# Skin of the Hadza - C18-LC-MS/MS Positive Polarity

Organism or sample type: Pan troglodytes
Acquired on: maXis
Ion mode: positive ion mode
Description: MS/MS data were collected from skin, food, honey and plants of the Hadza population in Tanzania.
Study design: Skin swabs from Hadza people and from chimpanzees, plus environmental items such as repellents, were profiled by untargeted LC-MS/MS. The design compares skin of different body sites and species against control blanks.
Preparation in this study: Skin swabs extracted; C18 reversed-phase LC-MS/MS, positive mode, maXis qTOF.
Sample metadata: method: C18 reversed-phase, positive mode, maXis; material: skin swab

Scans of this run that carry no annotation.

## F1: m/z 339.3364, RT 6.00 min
(111.120,52.1)
(112.116,46.8)
(136.932,56.4)
(171.141,89.4)
(213.211,51.1)
(250.983,64.9)
(266.064,56.4)
(276.956,55.3)
(277.284,50.0)
(295.111,50.0)
(296.304,54.2)
(298.976,50.0)
(337.326,70.2)
(339.335,100.0)

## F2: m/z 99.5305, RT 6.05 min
(79.018,57.6)
(88.021,100.0)
(97.007,40.6)
(97.025,56.6)
(97.065,24.5)
(97.085,36.8)
(97.992,27.4)

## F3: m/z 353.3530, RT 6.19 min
(75.024,21.5)
(99.113,18.3)
(107.080,22.9)
(125.139,22.9)
(191.178,21.9)
(217.163,18.6)
(236.053,24.4)
(240.078,22.2)
(273.145,26.2)
(310.342,19.0)
(331.309,39.8)
(332.306,23.3)
(351.297,24.4)
(353.354,100.0)

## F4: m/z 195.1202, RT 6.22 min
(89.058,33.6)
(111.067,27.5)
(116.005,39.7)
(130.064,47.3)
(135.001,28.2)
(136.075,100.0)
(144.034,9.2)
(167.072,32.8)
(172.954,50.4)
(174.997,31.3)
(175.039,16.8)

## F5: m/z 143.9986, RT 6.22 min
(117.974,37.7)
(121.965,100.0)
(125.986,44.9)
(129.014,52.1)

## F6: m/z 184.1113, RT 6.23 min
(84.958,51.4)
(85.058,38.5)
(107.059,33.1)
(116.970,30.4)
(121.874,27.0)
(125.030,34.4)
(125.989,45.3)
(139.985,43.2)
(141.959,35.1)
(143.994,39.9)
(156.137,25.7)
(162.007,51.4)
(180.019,38.5)
(184.114,100.0)

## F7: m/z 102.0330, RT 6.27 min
(79.015,57.1)
(84.959,10.2)
(88.023,100.0)
(97.031,26.1)
(98.908,14.6)
(100.034,29.6)

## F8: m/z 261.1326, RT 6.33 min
(84.957,16.2)
(151.088,15.1)
(162.011,15.9)
(163.003,14.6)
(180.019,11.9)
(197.008,10.5)
(197.999,10.5)
(198.926,14.6)
(203.107,14.3)
(216.803,14.1)
(219.028,15.4)
(220.051,21.4)
(243.175,15.9)
(261.129,100.0)

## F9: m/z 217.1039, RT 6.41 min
(97.990,51.1)
(105.035,27.2)
(155.009,51.1)
(174.099,37.0)
(178.059,38.0)
(190.036,47.8)
(190.057,40.2)
(193.925,56.5)
(202.131,20.7)
(217.106,100.0)

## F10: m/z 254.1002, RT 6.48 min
(87.048,26.9)
(131.002,18.4)
(172.096,100.0)
(173.100,24.9)
(174.954,24.4)
(175.109,17.9)
(183.153,25.9)
(193.017,28.4)
(202.979,31.8)
(210.231,26.4)
(219.086,30.3)
(237.129,24.9)
(239.145,19.9)
(254.096,32.3)

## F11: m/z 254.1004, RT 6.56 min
(87.045,39.9)
(125.030,25.1)
(127.108,24.0)
(133.088,35.5)
(159.999,38.3)
(167.993,26.2)
(172.096,100.0)
(173.095,29.5)
(179.009,25.1)
(197.113,28.4)
(226.075,24.6)
(230.092,27.9)
(238.221,30.6)
(254.102,76.0)

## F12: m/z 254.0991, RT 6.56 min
(124.118,32.4)
(141.022,35.2)
(141.112,35.2)
(152.035,39.4)
(172.096,100.0)
(176.032,29.6)
(190.079,35.2)
(194.995,74.6)
(212.008,47.9)
(214.115,37.3)
(239.147,32.4)
(244.149,42.3)
(246.951,29.6)
(250.953,34.5)

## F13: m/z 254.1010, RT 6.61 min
(83.084,28.0)
(87.043,31.2)
(107.966,35.0)
(147.054,26.8)
(172.102,72.6)
(184.029,42.0)
(186.114,29.9)
(194.000,33.8)
(194.081,35.0)
(194.995,26.8)
(213.096,32.5)
(225.227,24.2)
(245.076,26.1)
(254.101,100.0)

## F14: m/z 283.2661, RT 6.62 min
(125.090,69.0)
(129.091,64.8)
(135.115,62.0)
(137.137,73.2)
(139.112,87.3)
(140.999,59.1)
(157.128,100.0)
(166.094,76.1)
(172.954,63.4)
(205.206,57.8)
(217.964,69.0)
(223.152,66.2)
(223.205,74.7)
(265.258,57.8)

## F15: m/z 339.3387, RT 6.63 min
(83.088,25.4)
(95.021,27.1)
(141.164,26.7)
(177.110,22.0)
(198.232,25.9)
(199.075,22.0)
(213.206,26.7)
(222.090,22.5)
(224.077,22.9)
(273.935,25.9)
(297.340,23.7)
(313.971,27.1)
(329.118,28.0)
(339.339,100.0)

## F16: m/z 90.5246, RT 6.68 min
(80.135,15.0)
(88.022,100.0)
(90.527,50.4)

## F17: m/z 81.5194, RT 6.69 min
(79.019,100.0)

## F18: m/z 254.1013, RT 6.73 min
(81.068,31.9)
(99.083,53.3)
(101.056,36.3)
(137.130,28.9)
(170.977,38.5)
(172.097,100.0)
(186.117,27.4)
(194.086,48.1)
(218.099,26.7)
(219.213,40.7)
(235.214,31.1)
(237.139,30.4)
(237.217,40.0)
(239.173,32.6)

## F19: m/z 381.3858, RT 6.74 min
(123.121,30.0)
(171.146,31.0)
(178.061,22.5)
(218.093,36.5)
(223.152,29.5)
(294.000,25.5)
(317.195,31.0)
(323.196,26.0)
(333.242,26.5)
(338.302,23.5)
(359.912,38.5)
(363.319,25.0)
(364.327,26.5)
(381.382,100.0)

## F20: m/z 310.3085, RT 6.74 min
(123.013,50.7)
(126.088,54.6)
(137.130,63.7)
(178.159,58.5)
(179.179,67.5)
(182.151,65.0)
(196.079,74.1)
(221.160,52.0)
(226.215,74.1)
(240.084,66.3)
(255.118,52.0)
(266.207,100.0)
(271.960,52.0)
(293.213,55.9)

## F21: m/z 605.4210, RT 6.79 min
(268.050,18.5)
(318.078,28.3)
(328.249,23.6)
(332.952,16.1)
(347.118,20.1)
(349.099,17.3)
(386.925,15.7)
(399.958,20.5)
(507.430,20.9)
(517.841,16.1)
(523.185,16.9)
(546.825,24.8)
(579.121,20.1)
(605.424,100.0)

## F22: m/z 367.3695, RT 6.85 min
(85.069,22.9)
(143.996,21.9)
(144.124,26.9)
(149.139,22.4)
(240.062,20.9)
(241.228,28.9)
(255.111,23.9)
(275.218,25.9)
(279.098,25.9)
(295.340,25.4)
(309.208,25.4)
(321.315,21.9)
(350.331,23.4)
(367.366,100.0)

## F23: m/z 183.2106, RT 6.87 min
(99.119,57.4)
(105.036,49.5)
(112.964,27.7)
(116.959,51.5)
(117.978,31.7)
(124.038,14.9)
(125.070,26.7)
(126.053,17.8)
(140.049,59.4)
(143.955,32.7)
(143.998,100.0)
(156.137,61.4)
(161.967,38.6)
(165.091,36.6)

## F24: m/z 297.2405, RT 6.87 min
(81.068,27.1)
(180.112,51.9)
(193.156,34.1)
(233.227,34.1)
(235.940,34.1)
(237.212,36.4)
(239.228,44.2)
(248.198,32.6)
(250.924,39.5)
(261.225,49.6)
(262.049,31.0)
(271.960,43.4)
(281.255,30.2)
(297.239,100.0)

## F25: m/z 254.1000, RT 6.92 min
(167.101,25.7)
(172.098,100.0)
(173.135,20.9)
(174.091,20.9)
(182.122,26.2)
(187.044,33.0)
(195.107,29.8)
(213.012,27.2)
(213.186,27.8)
(219.205,26.7)
(224.822,27.8)
(235.239,20.9)
(239.153,19.9)
(254.103,47.1)

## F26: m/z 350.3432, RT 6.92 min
(98.103,24.8)
(132.995,21.4)
(149.007,23.8)
(151.091,19.5)
(156.143,26.2)
(183.047,21.4)
(197.042,20.0)
(204.026,24.8)
(224.077,18.6)
(231.102,21.9)
(268.110,24.8)
(292.904,23.3)
(331.308,24.3)
(350.344,100.0)

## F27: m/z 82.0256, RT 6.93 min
(79.014,100.0)

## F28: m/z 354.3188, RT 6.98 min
(99.058,20.2)
(111.058,18.4)
(147.083,19.2)
(152.045,24.5)
(254.141,19.9)
(255.251,21.3)
(277.258,18.4)
(313.290,18.4)
(331.306,100.0)
(332.312,38.6)
(334.306,20.2)
(336.330,29.4)
(349.321,21.3)
(354.319,31.2)

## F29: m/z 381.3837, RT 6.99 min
(133.058,34.6)
(204.139,36.8)
(226.269,42.7)
(239.148,32.3)
(250.112,52.2)
(268.108,33.1)
(297.130,40.4)
(303.307,31.6)
(321.237,31.6)
(324.900,52.9)
(338.341,31.6)
(353.114,30.9)
(364.354,69.9)
(381.382,100.0)

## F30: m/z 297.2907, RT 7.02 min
(99.080,48.5)
(143.120,50.5)
(149.021,56.4)
(166.061,52.5)
(177.020,52.5)
(217.187,55.5)
(235.242,50.5)
(243.210,37.6)
(256.301,41.6)
(257.155,43.6)
(257.251,61.4)
(261.915,72.3)
(279.235,45.6)
(297.289,100.0)
